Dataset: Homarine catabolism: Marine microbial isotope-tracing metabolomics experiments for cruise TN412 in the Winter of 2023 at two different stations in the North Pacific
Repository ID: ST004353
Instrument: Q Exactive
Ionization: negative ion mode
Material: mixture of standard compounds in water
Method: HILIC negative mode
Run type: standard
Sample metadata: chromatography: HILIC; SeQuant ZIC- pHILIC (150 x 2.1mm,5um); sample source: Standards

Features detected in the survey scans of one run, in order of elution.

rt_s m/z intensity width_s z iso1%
1129 136.051 1.4e5 14 - -
1133 98.024 1.1e5 15 - -
1133 61.027 6.4e4 11 - -
1137 61.004 6.1e4 27 - -
1141 61.017 3.4e5 8 - -
1142 190.918 5.9e4 6 - -
1143 61.036 7.2e4 38 - -
1143 204.911 4.8e4 12 - -
1144 214.081 1.2e5 6 - -
1144 167.927 7.1e4 13 - -
1146 158.925 5.3e5 12 - -
1146 78.958 2.5e5 11 - -
1146 260.861 9.4e4 8 - -
1146 166.952 6.7e4 36 - -
1146 233.907 5.2e4 13 - -
1147 138.931 2.3e5 9 - -
1147 196.922 5.5e4 13 - -
1147 318.852 5.0e4 10 - -
1148 139.930 5.0e4 8 - -
1149 61.027 7.1e4 21 - -
1150 123.055 1.0e5 6 - -
1152 94.979 5.0e5 10 - -
1153 61.017 2.8e5 16 - -
1155 271.901 5.4e4 9 - -
1155 310.898 4.8e4 12 - -
1156 319.886 5.0e4 10 - -
1158 261.913 5.3e4 7 - -
1160 101.023 5.1e5 9 - -
1160 61.002 2.4e5 7 - -
1161 94.979 5.2e5 9 - -
1161 250.922 5.9e4 6 - -
1162 121.051 2.6e5 13 - -
1162 131.035 2.6e5 13 - -
1162 93.008 1.6e5 14 - -
1162 162.067 1.5e5 13 - -
1162 186.078 1.2e5 13 - -
1162 152.046 9.5e4 13 - -
1162 113.035 9.4e4 12 - -
1162 140.046 9.2e4 13 - -
1162 202.073 9.0e4 5 - -
1162 127.050 8.0e4 6 - -
1162 104.024 6.4e4 11 - -
1162 185.083 6.0e4 7 - -
1162 184.062 5.7e4 11 - -
1162 120.019 5.6e4 13 - -
1162 112.039 5.5e4 7 - -
1163 92.024 5.4e5 7 - -
1163 136.051 4.3e5 6 - -
1163 145.051 3.9e5 13 - -
1163 122.035 3.7e5 13 - -
1163 148.051 3.7e5 7 1 8
1163 82.029 3.6e5 7 - -
1163 82.040 3.4e5 6 - -
1163 105.045 3.3e5 13 - -
1163 66.009 3.3e5 11 - -
1163 120.056 3.2e5 13 - -
1163 134.035 3.0e5 11 1 7
1163 163.062 2.8e5 7 - -
1163 107.024 2.8e5 8 - -
1163 206.952 2.8e5 495 - -
1163 110.035 2.6e5 9 - -
1163 150.066 2.3e5 14 - -
1163 130.040 2.2e5 8 - -
1163 123.055 2.1e5 12 - -
1163 133.051 2.1e5 9 - -
1163 118.040 2.1e5 15 - -
1163 159.067 1.9e5 11 - -
1163 171.067 1.9e5 12 - -
1163 108.019 1.8e5 9 - -
1163 111.055 1.8e5 6 - -
1163 175.062 1.8e5 8 - -
1163 125.035 1.7e5 6 - -
1163 138.066 1.5e5 12 - -
1163 157.051 1.5e5 7 - -
1163 214.082 1.5e5 10 - -
1163 147.067 1.4e5 15 - -
1163 121.040 1.4e5 8 - -
1163 149.046 1.4e5 10 - -
1163 161.046 1.3e5 11 - -
1163 69.008 1.3e5 8 - -
1163 111.019 1.3e5 8 - -
1163 116.024 1.3e5 14 - -
1163 144.056 1.2e5 15 - -
1163 177.078 1.1e5 13 - -
1163 187.062 1.1e5 13 - -
1163 135.055 9.0e4 13 - -
1163 166.062 8.6e4 8 - -
1163 146.071 8.0e4 15 - -
1163 98.035 7.8e4 11 - -
1163 108.056 7.7e4 12 - -
1163 135.030 7.0e4 11 - -
1163 139.050 6.4e4 12 - -
1163 165.077 6.1e4 11 - -
1163 188.057 5.9e4 8 - -
1163 216.089 5.8e4 10 - -
1163 160.062 5.6e4 11 - -
1163 176.046 5.3e4 13 - -
1163 193.073 4.9e4 8 - -
1163 174.078 4.9e4 9 - -
1164 61.001 3.6e5 42 - -
1164 72.008 5.3e4 14 - -
1165 138.030 7.3e4 11 - -
1166 65.997 2.1e5 12 - -
1166 189.078 1.1e5 10 - -
1166 84.019 8.2e4 10 - -
1166 174.067 6.4e4 11 - -
1166 179.057 6.4e4 8 - -
1166 79.029 5.6e4 10 - -
1166 101.035 5.1e4 13 - -
1166 61.004 5.0e4 16 - -
1166 126.030 4.8e4 10 - -
1168 190.073 6.4e4 11 - -
1168 124.051 2.2e5 13 - -
1168 90.009 2.1e5 13 - -
1168 131.082 9.0e4 19 - -
1168 173.046 8.9e4 13 - -
1168 61.027 7.9e4 14 - -
1168 71.013 6.3e4 15 - -
1168 161.083 6.0e4 10 - -
1168 201.078 6.0e4 14 - -
1168 135.067 5.5e4 13 - -
1168 164.082 5.0e4 9 - -
1168 92.032 4.8e4 11 - -
1170 173.104 2.7e5 21 - -
1170 119.060 4.8e4 14 - -
1173 61.036 6.4e4 24 - -
1174 347.882 6.0e4 33 - -
1177 101.023 5.1e5 22 - -
1177 90.009 4.3e5 4 - -
1177 131.035 4.2e5 4 - -
1177 93.008 3.1e5 4 - -
1177 110.035 3.1e5 6 - -
1177 123.055 3.1e5 4 - -
1177 66.009 3.0e5 6 - -
1177 121.040 2.8e5 4 - -
1177 61.017 2.8e5 4 - -
1177 107.043 2.7e5 4 - -
1177 157.051 2.6e5 5 - -
1177 159.067 2.6e5 4 - -
1177 107.024 2.5e5 6 - -
1177 65.997 2.4e5 6 - -
1177 147.067 2.3e5 4 - -
1177 108.019 2.0e5 6 - -
1177 162.067 2.0e5 4 - -
1177 177.078 1.9e5 4 - -
1177 187.062 1.9e5 4 - -
1177 116.024 1.9e5 4 - -
1177 89.013 1.7e5 5 - -
1177 138.066 1.7e5 6 - -
1177 146.071 1.6e5 3 - -
1177 160.051 1.4e5 6 - -
1177 140.046 1.4e5 5 - -
1177 146.035 1.4e5 4 - -
1177 173.083 1.2e5 5 - -
1177 113.035 1.2e5 5 - -
1177 152.046 1.1e5 6 - -
1177 96.008 9.9e4 9 - -
1177 104.024 8.5e4 4 - -
1177 127.050 8.3e4 7 - -
1177 119.060 8.0e4 3 - -
1177 188.057 6.8e4 3 - -
1177 191.057 6.6e4 18 - -
1177 137.046 6.0e4 8 - -
1177 179.057 5.5e4 8 - -
1177 76.003 5.0e4 10 - -
1177 94.004 4.8e4 8 - -
1180 96.969 4.8e4 34 - -
1183 122.035 2.0e5 5 - -
1185 121.029 1.2e5 127 - -
1185 61.027 6.9e4 24 - -
1187 61.002 2.0e5 6 - -
1189 178.915 5.2e4 11 - -
1191 122.035 3.9e5 5 - -
1191 264.911 6.9e4 8 - -
1192 61.036 5.7e4 10 - -
1193 121.040 3.5e5 4 - -
1194 65.997 5.4e5 9 - -
1194 76.987 5.2e5 6 - -
1194 124.051 4.8e5 10 - -
1194 97.040 3.9e5 9 - -
1194 125.035 3.8e5 9 - -
1194 138.066 3.1e5 4 - -
1194 111.019 2.8e5 10 - -
1194 99.019 2.7e5 9 - -
1194 140.046 2.2e5 9 - -
1194 96.056 2.0e5 31 - -
1194 138.030 1.5e5 9 - -
1194 179.057 1.4e5 9 - -
1194 187.073 6.8e4 6 - -
1194 226.073 6.8e4 21 - -
1194 129.055 6.2e4 8 - -
1194 115.050 6.0e4 8 - -
1194 134.054 5.2e4 6 - -
1195 174.940 8.9e4 16 - -
1195 185.046 5.9e4 8 - -
1195 218.105 5.4e4 8 - -
1195 93.028 5.2e4 9 - -
1195 244.084 5.1e4 6 - -
1197 242.105 7.4e4 8 - -
1197 241.084 7.3e4 10 - -
